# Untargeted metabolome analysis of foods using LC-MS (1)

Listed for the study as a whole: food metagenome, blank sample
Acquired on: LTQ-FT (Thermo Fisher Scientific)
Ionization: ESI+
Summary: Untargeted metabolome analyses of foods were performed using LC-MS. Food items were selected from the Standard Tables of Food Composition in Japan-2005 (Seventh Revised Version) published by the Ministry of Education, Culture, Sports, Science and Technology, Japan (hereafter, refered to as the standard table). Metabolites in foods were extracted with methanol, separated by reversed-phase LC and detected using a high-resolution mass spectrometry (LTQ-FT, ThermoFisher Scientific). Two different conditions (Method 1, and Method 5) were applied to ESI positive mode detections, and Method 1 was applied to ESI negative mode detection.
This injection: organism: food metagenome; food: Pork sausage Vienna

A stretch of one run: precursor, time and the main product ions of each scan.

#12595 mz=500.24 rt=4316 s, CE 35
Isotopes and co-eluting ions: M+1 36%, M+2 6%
(184.1852, 271)
(307.9901, 156)
(350.3155, 175)
(409.3257, 362)
(454.7138, 230)
(456.1095, 421)
(458.4151, 263)
(472.1292, 148)
(481.4510, 260)
(482.7365, 999)

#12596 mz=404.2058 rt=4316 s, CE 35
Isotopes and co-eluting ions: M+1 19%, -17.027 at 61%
(202.9564, 27)
(337.1773, 102)
(340.2935, 41)
(355.2410, 454)
(357.1909, 78)
(358.1757, 100)
(368.3924, 47)
(369.2485, 40)
(373.0985, 121)
(387.2549, 999)

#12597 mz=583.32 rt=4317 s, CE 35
(283.2474, 69)
(343.2128, 999)
(344.2352, 131)
(402.2921, 136)
(415.3121, 44)
(555.4290, 57)
(565.3389, 280)
(566.3360, 346)
(568.3808, 198)
(569.4459, 51)

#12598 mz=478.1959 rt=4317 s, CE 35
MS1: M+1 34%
(285.2929, 15)
(287.3235, 18)
(297.2272, 21)
(450.2370, 272)
(460.2879, 999)

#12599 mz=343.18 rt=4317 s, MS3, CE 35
(255.1230, 14)
(256.8853, 14)
(269.3307, 20)
(283.1524, 999)
(284.1628, 257)
(285.2164, 26)
(287.2213, 16)
(297.0934, 40)
(316.0302, 18)
(325.1851, 56)

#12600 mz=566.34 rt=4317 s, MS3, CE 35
(343.2089, 280)
(385.3334, 227)
(400.3143, 242)
(401.3751, 591)
(504.4676, 190)
(524.5892, 128)
(530.4818, 163)
(538.4341, 543)
(548.2774, 999)
(549.4020, 221)

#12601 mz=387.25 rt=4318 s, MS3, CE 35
(127.0299, 254)
(137.0939, 200)
(145.0712, 45)
(214.6479, 71)
(233.0182, 126)
(260.3211, 45)
(262.8704, 356)
(280.3422, 145)
(281.2349, 999)
(369.1466, 74)

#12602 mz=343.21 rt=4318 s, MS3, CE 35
(237.1448, 21)
(253.3332, 13)
(255.2463, 22)
(283.1810, 999)
(284.1523, 350)
(285.0312, 14)
(297.3257, 61)
(299.2004, 22)
(325.2409, 89)

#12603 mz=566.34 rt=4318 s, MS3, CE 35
(343.1232, 395)
(383.5982, 128)
(400.0273, 161)
(401.4241, 285)
(488.1841, 111)
(523.5048, 116)
(524.5344, 182)
(538.3303, 316)
(548.2615, 999)
(551.3909, 148)

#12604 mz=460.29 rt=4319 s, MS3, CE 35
(328.3088, 148)
(359.2825, 85)
(387.3098, 999)
(400.2622, 263)
(401.3388, 287)
(414.3385, 223)
(416.2579, 151)
(432.3526, 121)
(442.3330, 220)
(445.3434, 163)

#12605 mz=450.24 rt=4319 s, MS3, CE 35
(262.2438, 36)
(269.2361, 79)
(285.3690, 41)
(287.2953, 58)
(297.2279, 999)
(377.2599, 82)
(378.3412, 46)
(390.3051, 123)
(406.4010, 92)
(432.3273, 205)

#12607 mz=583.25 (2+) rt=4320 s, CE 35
(251.2174, 50)
(283.1326, 74)
(343.2015, 999)
(344.3001, 117)
(402.1714, 47)
(523.1946, 47)
(555.3544, 46)
(565.3007, 171)
(566.3627, 329)
(568.3094, 200)
